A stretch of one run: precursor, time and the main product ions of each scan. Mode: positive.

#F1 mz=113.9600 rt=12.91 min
m/e | rel. int.
---: | ---:
71.029 | 100
72.937 | 33
90.001 | 22
91.001 | 19
80.035 | 19
90.948 | 13
99.006 | 12
96.081 | 8
100.006 | 7
79.054 | 7
71.930 | 7
69.070 | 5
67.030 | 5
55.935 | 5
100.024 | 3
62.024 | 2
72.081 | 2
59.061 | 2

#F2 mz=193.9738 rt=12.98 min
m/e | rel. int.
---: | ---:
135.044 | 100
58.066 | 30
107.049 | 3
116.968 | 2
58.961 | 2

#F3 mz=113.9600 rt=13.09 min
m/e | rel. int.
---: | ---:
71.029 | 100
72.937 | 26
91.001 | 21
80.035 | 19
90.001 | 17
90.948 | 9
96.081 | 7
99.006 | 6
71.930 | 5
100.006 | 5
67.029 | 5
55.935 | 4
79.055 | 4
62.024 | 4
92.000 | 4

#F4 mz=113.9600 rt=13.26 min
m/e | rel. int.
---: | ---:
71.030 | 100
72.938 | 30
91.001 | 22
90.001 | 22
80.035 | 18
90.948 | 14
99.006 | 11
71.930 | 7
67.030 | 6
100.006 | 6
62.024 | 6
55.935 | 5
69.070 | 5
96.081 | 5
100.025 | 3
79.055 | 3
97.065 | 2

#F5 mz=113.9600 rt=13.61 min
m/e | rel. int.
---: | ---:
71.030 | 100
90.001 | 27
72.937 | 25
91.001 | 20
80.035 | 18
99.006 | 14
90.948 | 11
62.024 | 7
100.006 | 7
96.081 | 7
79.054 | 6
55.935 | 5
71.930 | 5
100.025 | 5
69.070 | 4
67.030 | 3
72.081 | 2
59.061 | 2

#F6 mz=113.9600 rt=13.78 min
m/e | rel. int.
---: | ---:
71.029 | 100
91.001 | 28
72.938 | 24
80.035 | 20
90.001 | 20
90.948 | 11
99.006 | 11
100.006 | 10
96.081 | 8
71.930 | 6
67.030 | 5
62.024 | 3
55.935 | 2
100.024 | 2
91.999 | 2
73.077 | 2
97.065 | 2
79.055 | 2
108.959 | 2

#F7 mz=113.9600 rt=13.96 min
m/e | rel. int.
---: | ---:
71.029 | 100
91.001 | 26
72.937 | 24
90.001 | 23
80.035 | 17
99.006 | 15
100.006 | 10
90.948 | 8
71.930 | 7
67.029 | 6
79.055 | 5
55.935 | 5
62.024 | 4
96.081 | 4
69.070 | 4
59.061 | 3
113.964 | 2
100.024 | 2
81.996 | 2

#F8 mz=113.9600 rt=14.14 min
m/e | rel. int.
---: | ---:
71.029 | 100
90.001 | 23
72.937 | 23
80.035 | 21
91.001 | 21
99.006 | 15
90.948 | 11
62.024 | 8
100.006 | 6
100.025 | 6
67.030 | 5
71.930 | 5
96.081 | 4
55.935 | 3
79.055 | 2
59.061 | 2
72.081 | 2

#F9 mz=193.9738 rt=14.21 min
m/e | rel. int.
---: | ---:
135.044 | 100
58.066 | 31
107.050 | 3

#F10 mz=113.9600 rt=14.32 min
m/e | rel. int.
---: | ---:
71.029 | 100
72.937 | 22
91.001 | 22
90.001 | 21
80.035 | 18
99.006 | 14
90.948 | 8
100.006 | 8
79.054 | 6
62.024 | 6
71.930 | 5
67.030 | 5
72.081 | 4
73.076 | 3
96.081 | 2
59.061 | 2

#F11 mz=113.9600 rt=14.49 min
m/e | rel. int.
---: | ---:
71.029 | 100
80.035 | 25
91.001 | 20
90.001 | 19
72.937 | 17
99.006 | 12
90.948 | 8
96.081 | 5
100.006 | 5
79.055 | 5
100.024 | 5
67.030 | 5
73.076 | 4
71.930 | 4
62.024 | 4

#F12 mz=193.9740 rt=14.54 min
m/e | rel. int.
---: | ---:
135.044 | 100
58.066 | 29
107.049 | 4

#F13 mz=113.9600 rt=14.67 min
m/e | rel. int.
---: | ---:
71.029 | 100
90.001 | 30
80.035 | 23
72.937 | 22
91.001 | 20
99.006 | 15
90.948 | 11
100.006 | 7
67.030 | 7
62.024 | 6
79.054 | 5
71.930 | 5
100.024 | 4
69.070 | 3
96.081 | 3
55.935 | 2
92.000 | 2

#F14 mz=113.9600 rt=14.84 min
m/e | rel. int.
---: | ---:
71.030 | 100
90.001 | 33
91.001 | 30
72.938 | 24
99.006 | 17
80.035 | 15
90.948 | 11
71.930 | 7
67.030 | 6
100.006 | 6
92.000 | 5
96.081 | 5
73.076 | 5
62.024 | 3
72.081 | 3
79.055 | 3
55.935 | 2
100.025 | 2
69.070 | 2

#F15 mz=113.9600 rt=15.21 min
m/e | rel. int.
---: | ---:
71.029 | 100
90.001 | 32
72.937 | 26
91.001 | 24
80.035 | 22
99.006 | 20
100.006 | 12
90.948 | 9
96.081 | 9
67.030 | 9
71.930 | 7
79.054 | 5
62.024 | 3
59.061 | 3
69.070 | 3
100.024 | 3
72.081 | 2

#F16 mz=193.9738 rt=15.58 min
m/e | rel. int.
---: | ---:
135.044 | 100
58.066 | 31
107.049 | 4
116.968 | 2

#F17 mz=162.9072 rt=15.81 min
m/e | rel. int.
---: | ---:
105.034 | 100
84.960 | 75
121.016 | 69
139.982 | 69
139.027 | 26
122.072 | 17
102.970 | 16
116.967 | 15
131.974 | 15

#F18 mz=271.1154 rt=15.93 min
m/e | rel. int.
---: | ---:
271.116 | 100
158.154 | 8
57.070 | 8
111.046 | 6
52.034 | 6

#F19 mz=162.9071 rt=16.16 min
m/e | rel. int.
---: | ---:
105.034 | 100
139.982 | 65
84.960 | 50
121.016 | 33
116.972 | 25
122.072 | 17
139.027 | 16

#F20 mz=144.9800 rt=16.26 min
m/e | rel. int.
---: | ---:
121.966 | 100
62.929 | 15
103.956 | 10
85.040 | 7
84.960 | 4
144.982 | 4
116.972 | 4
118.968 | 3
59.061 | 2

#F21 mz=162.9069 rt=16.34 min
m/e | rel. int.
---: | ---:
139.982 | 100
121.016 | 82
105.034 | 82
139.026 | 46
84.960 | 40
57.070 | 21
113.963 | 20
123.012 | 19
62.055 | 19
122.060 | 19

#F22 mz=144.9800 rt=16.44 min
m/e | rel. int.
---: | ---:
121.966 | 100
62.929 | 15
103.956 | 10
85.040 | 7
144.982 | 4
84.960 | 4
116.972 | 3
118.968 | 3
81.014 | 2

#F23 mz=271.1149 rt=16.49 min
m/e | rel. int.
---: | ---:
271.114 | 100
264.126 | 7
231.126 | 7
191.982 | 7
60.044 | 6

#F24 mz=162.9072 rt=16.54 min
m/e | rel. int.
---: | ---:
105.033 | 100
139.027 | 62
121.016 | 57
139.982 | 24
113.964 | 16
84.960 | 16
136.086 | 13
78.008 | 12
92.119 | 12
60.033 | 10

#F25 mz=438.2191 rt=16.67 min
m/e | rel. int.
---: | ---:
141.959 | 100
159.969 | 82
113.964 | 63
310.159 | 51
55.935 | 26
72.938 | 23
90.948 | 21
151.977 | 21
89.060 | 18
131.975 | 10
131.987 | 9
333.175 | 9
185.998 | 8
133.086 | 7
71.930 | 7
392.187 | 6
266.169 | 6
342.151 | 6
397.195 | 6
188.014 | 6
160.954 | 5
108.959 | 5
201.993 | 5
227.201 | 5
73.945 | 5
146.975 | 5
328.392 | 5
80.948 | 5
128.963 | 5
129.971 | 4
131.950 | 4
133.967 | 4
188.912 | 4
57.071 | 4
195.926 | 4
69.950 | 3

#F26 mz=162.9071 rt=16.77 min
m/e | rel. int.
---: | ---:
105.034 | 100
121.016 | 90
139.027 | 71
84.960 | 70
139.983 | 63
71.088 | 14

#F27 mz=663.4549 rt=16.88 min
m/e | rel. int.
---: | ---:
495.266 | 100
439.206 | 65
551.328 | 64
383.139 | 48
327.080 | 37
57.071 | 30
607.395 | 29
496.266 | 15
551.257 | 8
318.700 | 8
141.077 | 8
89.942 | 8
261.905 | 7
71.962 | 6

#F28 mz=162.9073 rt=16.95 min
m/e | rel. int.
---: | ---:
105.034 | 100
121.016 | 57
139.027 | 54
84.960 | 19
139.982 | 18
122.072 | 15
73.938 | 13
55.060 | 10

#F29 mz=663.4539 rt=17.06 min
m/e | rel. int.
---: | ---:
495.267 | 100
439.205 | 68
383.141 | 48
551.329 | 35
327.079 | 32
57.070 | 24
607.394 | 11
496.270 | 10
440.209 | 9
647.521 | 8
98.928 | 7
203.074 | 6
642.609 | 6
69.988 | 5

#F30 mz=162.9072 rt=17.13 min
m/e | rel. int.
---: | ---:
105.034 | 100
121.016 | 63
139.027 | 54
139.982 | 36
84.960 | 18
134.978 | 16

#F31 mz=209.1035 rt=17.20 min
m/e | rel. int.
---: | ---:
150.067 | 100
84.960 | 63
117.960 | 42
143.997 | 29
168.077 | 22
149.060 | 16
102.970 | 15
125.986 | 15
135.970 | 13
203.938 | 4
120.980 | 4
151.069 | 4
185.998 | 4
150.104 | 3
167.987 | 3
173.837 | 3
85.963 | 3
145.000 | 3
96.886 | 2
126.990 | 2
94.059 | 2

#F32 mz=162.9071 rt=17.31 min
m/e | rel. int.
---: | ---:
105.034 | 100
121.016 | 67
139.982 | 34
139.027 | 27
122.072 | 18
79.945 | 14

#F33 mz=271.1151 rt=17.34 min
m/e | rel. int.
---: | ---:
271.116 | 100
71.086 | 11
191.997 | 10
57.071 | 10
230.141 | 9
95.086 | 8
158.882 | 7
149.013 | 7

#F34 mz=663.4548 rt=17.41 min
m/e | rel. int.
---: | ---:
495.266 | 100
383.141 | 56
439.203 | 54
551.328 | 47
496.268 | 24
57.070 | 15
327.079 | 14
607.395 | 13
320.816 | 7
163.208 | 6
63.021 | 6
70.058 | 6

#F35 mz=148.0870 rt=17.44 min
m/e | rel. int.
---: | ---:
123.965 | 100
148.087 | 33
64.928 | 22
124.969 | 12
105.954 | 10
105.034 | 7
120.966 | 5
121.966 | 2

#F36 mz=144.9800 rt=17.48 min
m/e | rel. int.
---: | ---:
121.966 | 100
62.930 | 15
103.956 | 11
85.040 | 6
144.982 | 4
116.972 | 3
59.061 | 2

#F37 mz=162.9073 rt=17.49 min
m/e | rel. int.
---: | ---:
121.016 | 100
105.034 | 90
139.027 | 60
90.977 | 22
139.982 | 20
98.000 | 16
127.996 | 14
113.964 | 14
70.972 | 14
57.921 | 12
67.898 | 11

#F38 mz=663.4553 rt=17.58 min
m/e | rel. int.
---: | ---:
495.266 | 100
439.204 | 60
551.328 | 39
383.142 | 32
327.078 | 31
607.392 | 26
57.070 | 24
496.263 | 7
139.850 | 6
115.130 | 5
67.097 | 5

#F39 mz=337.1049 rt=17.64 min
m/e | rel. int.
---: | ---:
337.105 | 100
80.948 | 11
184.890 | 8
90.977 | 8
188.931 | 6
180.140 | 5
224.927 | 5
69.066 | 5

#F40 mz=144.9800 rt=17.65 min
m/e | rel. int.
---: | ---:
121.966 | 100
62.930 | 16
103.956 | 11
85.040 | 6
144.982 | 4
116.972 | 2

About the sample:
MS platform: Q-Exactive plus
Study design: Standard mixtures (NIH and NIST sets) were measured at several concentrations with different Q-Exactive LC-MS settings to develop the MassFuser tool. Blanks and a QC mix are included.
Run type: blank
Data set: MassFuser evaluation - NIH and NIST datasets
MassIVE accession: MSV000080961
